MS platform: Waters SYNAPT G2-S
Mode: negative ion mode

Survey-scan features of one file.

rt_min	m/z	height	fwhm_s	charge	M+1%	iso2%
6.87	536.265	1.9e3	4	-	-	-
6.87	644.240	1.7e3	4	1	45	-
6.87	666.223	1.6e3	5	-	-	-
6.87	922.204	1.6e3	4	1	30	-
6.87	712.226	1.4e3	4	-	-	-
6.87	626.295	1.3e3	4	-	-	-
6.87	640.228	1.3e3	4	-	-	-
6.87	780.213	1.0e3	4	1	38	-
6.87	848.202	9.1e2	4	-	-	-
6.87	515.163	8.5e2	4	-	-	-
6.87	515.342	8.2e2	4	-	-	-
6.87	509.219	7.4e2	8	-	-	-
6.87	568.202	6.0e2	4	-	-	-
6.87	552.230	5.7e2	4	-	-	-
6.87	990.192	5.5e2	4	-	-	-
6.89	252.087	2.6e3	6	-	-	-
6.89	335.090	2.5e3	5	-	-	-
6.89	599.260	5.9e2	4	-	-	-
6.89	301.128	4.3e2	6	-	-	-
6.91	826.556	5.3e2	32	-	-	-
6.91	411.237	4.6e2	16	-	-	-
6.91	535.273	3.9e2	7	-	-	-
6.92	329.103	3.2e3	4	-	-	-
6.92	351.084	1.7e3	4	-	-	-
6.92	369.046	1.3e3	4	-	-	-
6.94	489.321	3.9e3	6	1	36	-
6.94	566.274	2.4e3	8	-	-	-
6.94	407.280	2.2e3	6	-	-	-
6.94	557.308	2.0e3	7	-	-	-
6.94	571.324	1.6e3	7	-	-	-
6.94	415.173	6.5e2	8	-	-	-
6.94	409.221	5.9e2	6	-	-	-
6.94	567.269	4.3e2	8	-	-	-
6.96	252.073	3.7e3	5	-	-	-
6.96	643.177	1.2e3	5	-	-	-
6.96	571.286	8.6e2	9	-	-	-
6.96	371.114	3.9e2	6	-	-	-
6.99	503.300	2.5e3	7	-	-	-
6.99	491.261	2.4e3	11	1	30	-
6.99	564.257	2.0e3	9	1	38	-
6.99	397.059	1.7e3	6	-	-	-
6.99	575.192	1.7e3	6	1	43	-
6.99	185.118	1.3e3	5	-	-	-
6.99	391.178	7.8e2	11	-	-	-
6.99	559.246	7.7e2	8	-	-	-
6.99	578.240	6.7e2	11	-	-	-
6.99	269.139	5.4e2	8	-	-	-
6.99	596.245	5.0e2	35	-	-	-
6.99	627.237	4.5e2	9	-	-	-
6.99	273.171	4.2e2	10	-	-	-
7.00	453.180	3.0e3	3	1	23	-
7.00	641.175	2.9e3	3	-	-	-
7.00	365.233	2.8e3	3	-	-	-
7.00	549.305	2.5e3	9	1	30	-
7.00	289.180	1.6e3	5	-	-	-
7.00	481.240	1.5e3	3	-	-	-
7.00	351.054	1.3e3	5	-	-	-
7.00	527.184	1.3e3	3	-	-	-
7.00	521.166	1.1e3	4	-	-	-
7.00	459.197	1.1e3	6	-	-	-
7.00	547.293	9.1e2	9	-	-	-
7.00	489.244	8.1e2	5	-	-	-
7.00	527.270	7.1e2	13	-	-	-
7.00	777.151	6.9e2	4	-	-	-
7.00	766.534	6.7e2	12	-	-	-
7.00	433.219	6.3e2	4	-	-	-
7.00	407.170	4.9e2	13	-	-	-
7.00	546.246	4.6e2	10	-	-	-
7.00	209.082	4.5e2	27	-	-	-
7.02	427.186	4.0e3	4	-	-	-
7.02	585.303	3.2e3	7	1	31	-
7.02	351.217	3.1e3	6	1	25	-
7.02	333.207	2.1e3	4	-	-	-
7.02	325.201	2.1e3	4	-	-	-
7.02	391.208	1.5e3	4	-	-	-
7.02	283.061	1.4e3	4	-	-	-
7.02	347.186	1.3e3	18	1	29	-
7.02	299.128	1.3e3	4	-	-	-
7.02	429.183	1.1e3	6	-	-	-
7.02	207.103	1.1e3	8	-	-	-
7.02	563.318	9.2e2	11	-	-	-
7.02	301.202	4.7e2	10	-	-	-
7.02	251.128	4.2e2	10	-	-	-
7.02	535.325	3.8e2	5	-	-	-
7.02	249.113	3.8e2	7	-	-	-
7.04	421.009	1.6e3	4	-	-	-
7.04	637.317	1.1e3	5	-	-	-
7.04	377.290	8.9e2	6	-	-	-
7.04	301.118	6.3e2	7	-	-	-
7.04	535.236	5.1e2	8	-	-	-
7.04	653.287	4.1e2	12	-	-	-
7.04	385.221	3.9e2	11	-	-	-
7.04	519.292	3.9e2	11	-	-	-
7.04	606.268	3.8e2	32	-	-	-
7.06	383.062	4.1e3	4	-	-	-
7.06	239.090	3.8e3	4	-	-	-
7.06	590.313	3.3e3	4	1	42	-
7.06	554.314	2.9e3	6	1	36	-
7.06	464.300	2.6e3	3	1	39	-
7.06	414.991	6.7e2	4	-	-	-
